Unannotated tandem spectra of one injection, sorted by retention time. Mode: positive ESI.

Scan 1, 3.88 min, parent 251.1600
mass=99.0392;height=10.9
mass=130.0733;height=10.2
mass=165.0653;height=12.1
mass=173.1294;height=9.0
mass=177.0511;height=10.2
mass=199.0715;height=12.7
mass=216.0228;height=13.0
mass=239.0773;height=10.6
mass=246.9716;height=9.9
mass=251.1588;height=100.0

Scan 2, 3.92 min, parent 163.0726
mass=84.9574;height=7.2
mass=105.0322;height=33.1
mass=110.0395;height=8.1
mass=130.0668;height=6.6
mass=137.0478;height=5.5
mass=140.0262;height=6.6
mass=140.0595;height=17.6
mass=149.0635;height=7.5
mass=159.0289;height=6.1
mass=163.0753;height=100.0

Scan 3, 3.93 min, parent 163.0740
mass=105.0318;height=89.4
mass=106.0348;height=4.8
mass=115.9340;height=4.6
mass=117.0685;height=5.2
mass=119.9665;height=6.6
mass=137.0590;height=5.8
mass=139.1163;height=3.2
mass=149.0627;height=12.0
mass=160.0707;height=4.8
mass=163.0760;height=100.0

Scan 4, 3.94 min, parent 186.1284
mass=75.0236;height=8.7
mass=109.1040;height=6.5
mass=126.0530;height=7.9
mass=127.0946;height=26.6
mass=128.0947;height=7.3
mass=145.0540;height=6.3
mass=145.1042;height=31.2
mass=163.1147;height=100.0
mass=181.1265;height=18.8
mass=186.1294;height=18.5

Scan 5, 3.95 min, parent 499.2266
mass=169.0838;height=7.8
mass=231.1022;height=7.1
mass=237.0125;height=7.1
mass=261.1111;height=100.0
mass=262.1097;height=21.2
mass=379.9044;height=7.1
mass=431.4584;height=7.6
mass=450.9929;height=7.3
mass=465.2830;height=7.1
mass=467.5232;height=11.8

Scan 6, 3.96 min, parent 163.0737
mass=75.0244;height=9.0
mass=105.0315;height=57.0
mass=106.0317;height=6.8
mass=121.9660;height=7.8
mass=137.0563;height=8.8
mass=140.0251;height=9.7
mass=140.0576;height=9.0
mass=148.9909;height=8.3
mass=160.0447;height=9.7
mass=163.0741;height=100.0

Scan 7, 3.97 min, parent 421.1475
mass=123.0753;height=6.1
mass=179.1157;height=7.2
mass=228.9976;height=7.5
mass=345.0180;height=6.6
mass=354.0597;height=6.1
mass=356.1504;height=6.6
mass=405.2163;height=9.2
mass=419.1802;height=6.3
mass=419.2807;height=9.0
mass=421.1439;height=100.0

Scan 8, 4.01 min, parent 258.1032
mass=105.0324;height=38.1
mass=106.0353;height=29.9
mass=163.0761;height=100.0
mass=164.0800;height=57.1
mass=165.0726;height=27.2
mass=179.0063;height=21.8
mass=215.0200;height=47.6
mass=237.0465;height=30.6
mass=238.0922;height=40.8
mass=240.1393;height=31.3

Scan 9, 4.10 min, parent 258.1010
mass=105.0355;height=43.9
mass=160.9882;height=24.7
mass=163.0736;height=85.6
mass=164.0750;height=100.0
mass=178.9972;height=25.5
mass=197.0098;height=51.7
mass=197.0837;height=32.5
mass=215.0220;height=100.0
mass=240.1340;height=34.7
mass=258.1014;height=80.4

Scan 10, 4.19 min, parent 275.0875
mass=107.0740;height=5.8
mass=174.8749;height=5.6
mass=197.1181;height=6.2
mass=199.0623;height=6.2
mass=212.2005;height=50.7
mass=213.2061;height=10.1
mass=230.0388;height=6.2
mass=273.1504;height=6.9
mass=273.2530;height=15.6
mass=275.0859;height=100.0

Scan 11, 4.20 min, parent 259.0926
mass=99.0423;height=18.9
mass=122.0982;height=17.0
mass=138.1076;height=21.4
mass=155.0665;height=18.9
mass=165.1276;height=18.9
mass=179.0367;height=20.8
mass=212.1450;height=20.1
mass=212.2029;height=42.1
mass=243.0910;height=18.9
mass=259.0927;height=100.0

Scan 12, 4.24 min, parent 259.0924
mass=153.9361;height=7.1
mass=157.0973;height=7.5
mass=173.0582;height=10.4
mass=198.0495;height=6.5
mass=214.2091;height=7.5
mass=216.0790;height=5.8
mass=257.0994;height=5.5
mass=257.2517;height=14.0
mass=259.0919;height=100.0

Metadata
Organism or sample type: Homo sapiens
MS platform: maXis
Study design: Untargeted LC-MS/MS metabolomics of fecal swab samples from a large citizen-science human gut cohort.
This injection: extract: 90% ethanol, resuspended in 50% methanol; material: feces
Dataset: AmericanGut3K dataset
